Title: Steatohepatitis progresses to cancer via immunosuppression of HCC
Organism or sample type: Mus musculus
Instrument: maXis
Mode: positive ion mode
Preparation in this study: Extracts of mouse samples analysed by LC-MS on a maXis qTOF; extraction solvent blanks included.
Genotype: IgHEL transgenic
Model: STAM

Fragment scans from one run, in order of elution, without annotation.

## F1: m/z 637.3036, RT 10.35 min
<x>147.114 239.044 337.021 393.084 525.187 542.488 581.243 582.245 583.251 634.442 634.481 635.343 635.454 637.305</x>
<i>6 6 24 23 18 5 77 18 8 15 10 6 18 100</i>

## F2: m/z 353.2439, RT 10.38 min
<x>81.070 97.101 100.016 111.119 120.083 159.119 264.268 305.274 314.122 326.299 351.213 351.241 351.286 353.243</x>
<i>5 3 4 4 4 3 3 3 3 3 5 8 100 87</i>

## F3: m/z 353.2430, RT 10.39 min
<x>97.101 247.984 351.226 351.287 353.243</x>
<i>2 3 5 100 22</i>

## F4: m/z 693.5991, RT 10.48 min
<x>351.286 352.289 353.286 355.264 363.287 364.292 365.302 366.304 690.471 690.523 691.417 691.459 691.504</x>
<i>100 13 3 2 12 4 50 12 3 2 4 5 4</i>

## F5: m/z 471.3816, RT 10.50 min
<x>140.068 187.034 188.039 191.180 232.136 259.253 275.194 309.307 389.797 417.259 455.360 469.281 469.330 471.379</x>
<i>12 17 6 5 6 5 9 5 5 5 5 15 76 100</i>

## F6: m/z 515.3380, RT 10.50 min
<x>234.122 235.095 290.186 317.209 320.698 329.244 462.264 491.390 496.361 497.359 498.329 501.391 512.336 513.351</x>
<i>7 11 10 8 7 7 10 8 9 9 15 7 14 100</i>

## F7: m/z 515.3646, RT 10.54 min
<x>163.104 191.106 193.080 235.129 482.338 497.346 500.383 501.378 508.348 512.287 513.273 513.356 513.413 515.367</x>
<i>3 4 3 4 3 6 6 3 5 5 4 78 4 100</i>

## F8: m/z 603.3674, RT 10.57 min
<x>104.105 160.048 217.193 339.216 340.219 397.368 543.342 545.348 600.432 600.492 601.352 601.445 601.536 603.364</x>
<i>5 3 5 9 3 4 7 3 11 4 8 24 5 100</i>

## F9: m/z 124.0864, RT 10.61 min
<x>123.051 123.097 124.038 124.085 124.119</x>
<i>15 5 87 100 5</i>

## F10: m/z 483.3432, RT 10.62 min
<x>140.069 145.102 206.117 279.234 393.216 410.198 436.344 458.806 463.392 467.289 480.368 481.282 481.363 483.343</x>
<i>1 1 1 2 1 1 1 1 1 1 1 1 9 100</i>

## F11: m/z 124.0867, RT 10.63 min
<x>106.026 124.086</x>
<i>4 100</i>

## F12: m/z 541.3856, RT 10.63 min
<x>106.067 122.023 135.039 219.130 234.076 393.317 439.362 538.297 538.353 538.388 538.454 539.373 539.642 541.381</x>
<i>5 3 3 4 4 3 3 6 5 4 10 44 3 100</i>

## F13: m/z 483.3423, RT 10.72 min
<x>125.041 167.141 230.830 255.104 303.229 323.276 445.324 445.392 449.257 480.355 480.393 480.450 481.360 483.346</x>
<i>3 3 3 3 3 3 3 6 3 4 3 3 17 100</i>

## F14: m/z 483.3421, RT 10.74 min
<x>203.066 240.158 242.083 258.170 267.138 412.176 423.259 439.364 464.398 480.365 480.541 481.252 481.353 483.342</x>
<i>8 5 4 5 4 4 4 4 4 8 4 6 38 100</i>

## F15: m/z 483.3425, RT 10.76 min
<x>207.176 241.158 246.161 417.010 417.861 430.217 444.396 449.861 458.128 476.337 480.334 481.268 481.353 483.343</x>
<i>6 6 6 7 6 7 6 7 6 9 8 9 37 100</i>

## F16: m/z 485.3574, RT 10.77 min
<x>162.023 202.097 203.064 211.082 230.142 285.125 377.356 442.222 449.278 474.795 482.348 482.395 483.340 485.360</x>
<i>4 4 4 4 4 4 4 5 4 6 6 5 100 65</i>

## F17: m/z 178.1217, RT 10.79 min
<x>119.050 161.130 178.119</x>
<i>27 8 100</i>

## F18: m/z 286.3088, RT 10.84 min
<x>86.097 174.957 190.877 193.084 207.116 208.069 212.801 217.074 244.115 267.259 279.903 284.289 284.333 286.306</x>
<i>11 12 8 8 9 10 8 7 13 7 8 15 8 100</i>

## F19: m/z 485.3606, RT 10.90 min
<x>85.030 151.081 203.065 263.173 298.183 412.350 467.351 468.349 482.290 483.301 483.345 483.385 483.439 485.363</x>
<i>13 4 7 5 5 7 5 6 6 5 43 12 8 100</i>

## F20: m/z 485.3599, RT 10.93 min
<x>85.030 203.066 219.165 307.249 343.200 382.195 471.289 471.343 482.364 483.263 483.301 483.344 483.392 485.357</x>
<i>10 12 5 5 4 4 4 5 5 6 8 27 10 100</i>

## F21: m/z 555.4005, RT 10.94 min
<x>149.096 197.082 261.184 285.220 289.214 290.207 439.333 497.303 499.332 521.441 539.432 552.372 553.377 555.398</x>
<i>3 7 3 3 3 3 3 3 3 3 3 3 24 100</i>

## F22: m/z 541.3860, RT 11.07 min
<x>101.074 205.174 219.179 247.166 262.145 307.251 320.213 328.297 490.213 538.376 538.422 538.456 539.366 541.384</x>
<i>8 11 11 7 7 8 7 8 7 13 8 11 32 100</i>

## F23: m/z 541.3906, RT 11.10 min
<x>163.072 191.103 206.074 218.973 219.137 261.147 291.180 302.225 320.226 421.351 538.428 539.326 539.378 539.438</x>
<i>14 14 16 15 16 13 15 15 12 16 19 43 100 30</i>

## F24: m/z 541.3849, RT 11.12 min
<x>191.103 234.120 290.184 302.225 314.284 483.339 521.420 523.382 524.482 538.376 538.406 539.368 539.414 541.386</x>
<i>3 4 6 3 4 3 5 4 3 5 6 15 5 100</i>

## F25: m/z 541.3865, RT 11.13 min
<x>193.118 234.122 263.187 290.185 291.190 305.210 419.395 503.400 538.398 539.296 539.334 539.373 539.494 541.387</x>
<i>4 6 4 9 3 4 4 4 8 3 13 23 4 100</i>

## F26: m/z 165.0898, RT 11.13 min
<x>120.052 120.085 122.094 124.083 137.092 146.084 149.085 165.092</x>
<i>7 7 9 16 7 8 10 100</i>

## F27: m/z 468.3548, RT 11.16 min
<x>107.054 166.096 185.084 186.062 219.165 225.823 247.172 341.292 429.013 433.358 465.364 466.370 466.432 468.356</x>
<i>5 6 4 7 5 5 4 4 3 5 20 9 5 100</i>

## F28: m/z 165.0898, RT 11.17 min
<x>107.048 109.097 119.082 119.976 120.082 121.058 122.073 124.087 125.080 137.096 138.102 149.066 150.074 165.090</x>
<i>2 2 3 1 3 1 1 5 2 14 2 5 2 100</i>

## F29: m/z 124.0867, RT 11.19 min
<x>82.062 124.087</x>
<i>2 100</i>

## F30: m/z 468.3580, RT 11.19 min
<x>75.030 81.068 123.118 161.099 165.092 181.091 183.023 186.062 303.699 431.876 465.357 466.376 466.497 468.354</x>
<i>3 4 4 5 10 4 5 4 4 4 11 5 4 100</i>

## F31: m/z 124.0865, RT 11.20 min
<x>123.041 123.089 124.038 124.060 124.086</x>
<i>5 19 79 4 100</i>

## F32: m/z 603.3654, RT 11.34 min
<x>197.078 251.190 281.106 417.389 421.277 583.338 583.475 587.493 600.463 600.573 601.385 601.471 601.559 603.366</x>
<i>4 7 6 5 4 5 9 4 35 4 11 44 4 100</i>

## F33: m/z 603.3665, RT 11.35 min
<x>161.132 255.219 277.212 293.213 489.390 559.335 582.461 599.434 599.470 600.403 600.469 601.395 601.479 603.366</x>
<i>2 2 2 3 2 2 3 4 3 3 17 7 18 100</i>

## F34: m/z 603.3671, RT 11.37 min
<x>95.087 167.070 209.146 280.324 285.225 305.257 307.250 540.472 583.465 600.408 600.465 601.385 601.466 603.364</x>
<i>2 2 2 2 2 3 2 2 3 4 16 13 11 100</i>

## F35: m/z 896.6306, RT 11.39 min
<x>264.266 265.252 272.254 282.278 283.283 300.287 536.507 554.512 555.519 572.525 573.528 574.529 734.577 896.625</x>
<i>11 4 7 22 5 13 10 51 13 100 31 9 6 9</i>

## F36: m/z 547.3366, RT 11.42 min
<x>252.773 279.228 350.222 387.341 433.347 527.409 531.436 543.383 544.403 544.488 545.306 545.415 545.509 547.341</x>
<i>2 2 2 2 2 6 4 2 22 5 2 36 4 100</i>

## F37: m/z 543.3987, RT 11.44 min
<x>197.078 217.084 234.085 235.089 487.302 525.389 527.419 529.406 540.331 540.418 540.537 541.379 541.469 543.398</x>
<i>5 5 5 4 3 5 5 3 3 10 4 100 4 89</i>

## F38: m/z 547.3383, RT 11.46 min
<x>147.122 279.226 280.239 348.251 441.353 526.393 529.415 531.439 544.402 544.505 545.346 545.418 545.473 547.338</x>
<i>2 3 2 2 3 3 2 3 18 3 9 34 2 100</i>

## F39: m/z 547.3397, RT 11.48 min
<x>145.108 279.231 449.348 477.349 527.417 531.423 532.436 544.365 544.404 544.509 545.299 545.416 545.476 547.337</x>
<i>5 8 7 5 7 10 6 12 33 9 5 46 5 100</i>

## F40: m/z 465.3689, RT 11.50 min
<x>177.163 184.082 243.173 351.334 382.319 422.378 445.127 445.393 462.259 462.369 462.407 463.314 463.364 465.372</x>
<i>4 5 4 4 5 5 4 4 4 6 4 13 16 100</i>

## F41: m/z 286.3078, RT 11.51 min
<x>90.982 127.105 131.005 192.878 203.887 210.928 215.884 236.899 261.890 264.884 270.102 279.902 284.294 286.305</x>
<i>8 12 16 11 9 8 12 10 9 9 16 12 38 100</i>

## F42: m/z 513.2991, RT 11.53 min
<x>121.072 136.123 157.102 219.175 241.164 279.231 457.229 481.284 510.353 510.432 510.845 511.273 511.375 513.301</x>
<i>4 4 4 4 5 5 9 4 8 4 9 5 5 100</i>

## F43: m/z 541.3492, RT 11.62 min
<x>175.070 197.078 234.082 235.088 241.147 245.164 259.154 538.395 538.424 538.465 539.337 539.401 539.500 541.348</x>
<i>4 6 14 5 2 2 2 2 3 4 2 14 4 100</i>

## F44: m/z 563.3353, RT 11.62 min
<x>81.070 217.163 339.166 525.474 543.480 544.491 545.496 560.395 560.424 560.476 560.507 561.415 561.488 563.332</x>
<i>3 3 3 3 10 3 3 4 4 12 8 7 30 100</i>

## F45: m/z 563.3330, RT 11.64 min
<x>131.091 204.099 307.263 418.393 510.441 525.466 526.482 543.473 560.402 560.476 561.353 561.413 561.486 563.331</x>
<i>2 3 5 3 2 4 3 9 8 11 6 5 51 100</i>

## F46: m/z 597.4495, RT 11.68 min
<x>106.067 121.101 221.197 279.157 280.245 296.266 578.442 578.498 579.420 594.374 594.469 594.516 595.416 597.453</x>
<i>6 8 7 6 5 6 6 6 7 10 8 8 12 100</i>

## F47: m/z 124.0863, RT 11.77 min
<x>80.052 124.087</x>
<i>2 100</i>

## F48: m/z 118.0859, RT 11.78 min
<x>94.945 118.087</x>
<i>19 100</i>

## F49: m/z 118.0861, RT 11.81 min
<x>76.939 118.086</x>
<i>10 100</i>

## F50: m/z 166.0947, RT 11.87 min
<x>83.061 86.062 110.084 120.087 122.068 124.065 124.087 125.067 131.084 137.106 150.067 150.125 150.186 166.097</x>
<i>20 13 8 21 8 12 30 9 14 9 12 7 6 100</i>

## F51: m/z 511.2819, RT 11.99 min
<x>142.938 160.952 163.077 207.173 279.233 317.250 317.282 417.372 463.379 464.389 508.555 509.552 509.593 511.280</x>
<i>100 11 8 11 17 12 11 9 51 27 10 15 10 33</i>

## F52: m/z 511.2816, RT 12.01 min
<x>85.030 123.109 142.939 153.092 317.242 317.284 418.382 463.381 464.375 496.474 508.445 508.544 509.544 511.279</x>
<i>8 7 100 8 7 10 8 44 30 9 11 12 11 18</i>

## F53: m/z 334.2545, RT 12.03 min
<x>81.071 106.065 107.068 118.963 123.083 196.859 233.043 238.110 291.153 303.152 317.291 332.254 332.333 334.251</x>
<i>4 100 12 6 6 6 6 7 5 5 9 5 7 5</i>

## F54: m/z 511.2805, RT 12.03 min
<x>123.119 139.071 142.938 160.956 207.173 279.233 317.274 463.380 464.373 475.431 497.410 508.558 509.319 511.285</x>
<i>17 10 100 10 22 26 10 51 16 10 9 9 21 16</i>

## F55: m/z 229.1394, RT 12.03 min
<x>108.083 140.958 163.963 168.028 182.079 189.109 229.140</x>
<i>6 6 8 10 11 11 100</i>

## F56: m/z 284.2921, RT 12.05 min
<x>142.976 185.147 207.033 223.033 228.891 232.871 251.906 258.879 261.898 262.899 279.901 284.289</x>
<i>12 9 14 10 9 9 7 8 13 8 6 100</i>

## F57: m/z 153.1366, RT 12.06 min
<x>97.013 112.099 128.104 136.058 153.137</x>
<i>8 10 9 10 100</i>

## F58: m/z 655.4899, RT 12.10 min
<x>101.070 135.119 143.086 255.051 279.246 466.714 527.476 560.478 652.446 652.486 653.418 653.480 653.598 655.490</x>
<i>5 5 5 5 6 5 6 6 7 8 9 14 5 100</i>

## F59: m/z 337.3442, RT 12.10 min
<x>81.071 82.072 123.092 141.040 185.052 249.884 268.270 269.037 313.704 317.295 319.332 335.213 335.300 337.348</x>
<i>11 13 11 12 10 10 18 10 10 18 11 17 12 100</i>

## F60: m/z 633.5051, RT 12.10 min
<x>95.090 128.062 279.232 418.365 523.449 541.467 542.464 543.466 615.502 630.454 630.489 631.443 631.497 633.496</x>
<i>31 28 43 28 40 88 35 28 34 33 36 49 89 100</i>

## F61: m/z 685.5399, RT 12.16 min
<x>126.097 223.063 224.064 299.062 355.066 355.272 371.104 372.124 445.118 667.470 682.520 683.440 683.534 685.537</x>
<i>9 11 13 13 11 9 13 12 21 9 10 16 22 100</i>

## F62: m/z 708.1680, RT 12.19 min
<x>132.099 209.017 299.061 357.063 371.104 373.097 432.078 446.118 704.513 704.549 705.435 705.508 705.562 708.174</x>
<i>29 11 17 12 18 14 13 15 12 11 16 12 16 100</i>

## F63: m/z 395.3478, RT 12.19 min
<x>83.085 97.103 106.063 123.087 135.112 163.145 225.040 257.059 288.115 299.181 311.182 325.346 350.301 395.352</x>
<i>8 12 9 9 10 7 12 9 9 12 9 8 9 100</i>

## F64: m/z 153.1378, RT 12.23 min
<x>98.059 153.137</x>
<i>7 100</i>

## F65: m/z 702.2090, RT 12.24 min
<x>223.062 281.047 287.011 299.060 300.062 355.067 356.070 359.028 371.096 372.099 445.117 446.120 699.524 700.504</x>
<i>59 36 32 44 36 100 43 47 92 63 72 52 72 41</i>

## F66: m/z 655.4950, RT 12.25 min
<x>83.087 106.065 124.031 137.130 226.867 242.867 324.197 347.184 594.239 634.480 652.490 653.440 653.486 655.489</x>
<i>8 9 5 6 8 12 6 5 5 7 9 8 15 100</i>

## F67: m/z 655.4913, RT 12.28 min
<x>81.073 121.100 142.940 235.128 251.241 299.216 349.293 499.465 573.835 652.483 653.457 653.516 653.549 655.490</x>
<i>9 6 6 16 6 6 6 6 6 8 12 6 6 100</i>

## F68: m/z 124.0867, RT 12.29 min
<x>123.091 123.561 124.040 124.087</x>
<i>19 2 15 100</i>

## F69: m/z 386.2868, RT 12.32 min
<x>106.065 164.149 189.002 194.986 219.172 245.227 255.140 297.104 298.123 325.151 331.208 338.339 384.307 386.292</x>
<i>100 10 14 10 8 14 11 11 9 13 9 8 12 26</i>

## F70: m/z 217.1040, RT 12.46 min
<x>176.145 177.099 189.137 217.104</x>
<i>6 9 7 100</i>

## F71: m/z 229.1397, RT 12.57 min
<x>154.055 157.080 186.975 189.121 213.125 227.123 229.143</x>
<i>11 7 5 15 9 7 100</i>

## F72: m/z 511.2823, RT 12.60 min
<x>142.937 160.952 256.266 295.155 319.255 458.356 469.281 492.473 508.414 508.542 509.294 509.407 509.509 511.278</x>
<i>100 10 8 6 11 6 6 10 24 16 8 11 7 24</i>

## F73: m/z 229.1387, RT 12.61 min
<x>148.093 149.090 187.058 189.104 229.142</x>
<i>7 6 7 6 100</i>

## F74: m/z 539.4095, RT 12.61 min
<x>173.093 258.157 264.264 270.274 282.273 304.232 307.277 518.460 522.492 536.508 536.578 537.337 537.391 539.403</x>
<i>21 19 14 12 13 11 11 11 11 12 21 17 20 100</i>

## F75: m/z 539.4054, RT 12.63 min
<x>97.109 173.095 243.149 258.128 258.160 264.265 282.280 522.493 524.503 536.573 537.388 537.417 537.575 539.404</x>
<i>9 11 10 10 15 12 10 13 8 15 14 10 12 100</i>

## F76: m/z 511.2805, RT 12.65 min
<x>75.045 142.938 143.072 151.150 162.135 219.214 253.126 347.177 460.368 507.313 508.421 508.555 509.405 511.282</x>
<i>5 100 5 5 6 7 5 5 7 6 24 9 8 10</i>

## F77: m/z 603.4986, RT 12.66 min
<x>95.089 101.070 279.228 307.257 389.346 471.384 489.399 490.402 585.483 586.493 587.510 600.465 601.484 603.502</x>
<i>38 23 42 28 33 27 93 26 31 27 74 45 97 100</i>

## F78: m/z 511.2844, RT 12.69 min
<x>121.106 142.913 142.937 144.935 221.202 492.478 493.411 508.426 508.489 508.531 508.581 509.403 509.555 511.279</x>
<i>7 14 100 7 5 7 7 7 7 7 9 7 10 9</i>

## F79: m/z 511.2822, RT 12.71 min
<x>142.938 160.948 242.280 444.329 455.296 491.426 497.366 504.296 508.405 508.434 508.534 509.393 509.529 511.281</x>
<i>100 6 6 7 5 6 7 5 7 9 9 9 6 23</i>

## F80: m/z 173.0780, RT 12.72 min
<x>87.050 130.062 130.084 173.079</x>
<i>14 29 9 100</i>

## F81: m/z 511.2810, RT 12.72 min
<x>135.115 142.937 160.950 162.944 179.104 339.291 340.096 410.433 461.328 508.544 509.361 509.396 509.555 511.280</x>
<i>13 100 54 21 13 11 12 16 12 49 20 27 25 51</i>

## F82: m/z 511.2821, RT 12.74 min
<x>113.001 142.937 145.095 160.952 187.147 245.949 257.303 335.041 363.364 397.230 455.317 508.550 509.400 511.284</x>
<i>4 100 4 4 4 5 4 4 4 4 5 11 29 13</i>

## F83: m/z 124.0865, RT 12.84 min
<x>84.051 124.087</x>
<i>2 100</i>

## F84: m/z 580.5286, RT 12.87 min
<x>121.103 254.282 264.264 275.162 276.168 277.174 282.275 300.291 318.293 545.503 561.501 562.518 578.488 580.536</x>
<i>18 26 21 27 57 16 45 55 22 21 15 58 17 100</i>

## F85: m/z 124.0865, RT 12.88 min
<x>106.070 124.086</x>
<i>1 100</i>

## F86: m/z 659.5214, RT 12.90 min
<x>399.283 403.260 421.265 519.392 523.469 576.454 585.480 617.405 624.489 645.480 656.500 656.554 657.505 659.522</x>
<i>5 6 10 5 11 6 6 7 5 5 9 8 83 100</i>

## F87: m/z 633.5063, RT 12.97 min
<x>235.130 421.364 493.396 499.504 517.497 527.486 543.473 545.508 612.512 615.534 630.451 630.521 631.512 633.508</x>
<i>7 9 6 4 9 16 10 7 4 3 6 28 12 100</i>

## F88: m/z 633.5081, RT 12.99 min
<x>109.103 421.361 517.494 525.462 526.470 527.482 543.474 545.489 612.507 613.520 629.515 630.514 631.521 633.503</x>
<i>5 7 7 8 5 19 7 16 12 9 5 40 22 100</i>

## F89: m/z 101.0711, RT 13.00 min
<x>88.507 98.009 101.070</x>
<i>5 6 100</i>

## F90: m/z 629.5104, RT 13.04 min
<x>285.006 421.357 609.488 610.479 611.487 611.507 612.515 613.516 625.476 626.487 627.430 627.494 627.791 629.508</x>
<i>2 3 4 3 4 5 5 2 3 27 11 100 2 84</i>

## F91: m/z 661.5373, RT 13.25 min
<x>189.160 195.096 306.247 339.261 357.271 487.411 489.425 523.463 553.498 658.506 659.398 659.448 659.523 661.536</x>
<i>3 3 3 3 3 3 5 5 3 9 3 6 100 41</i>
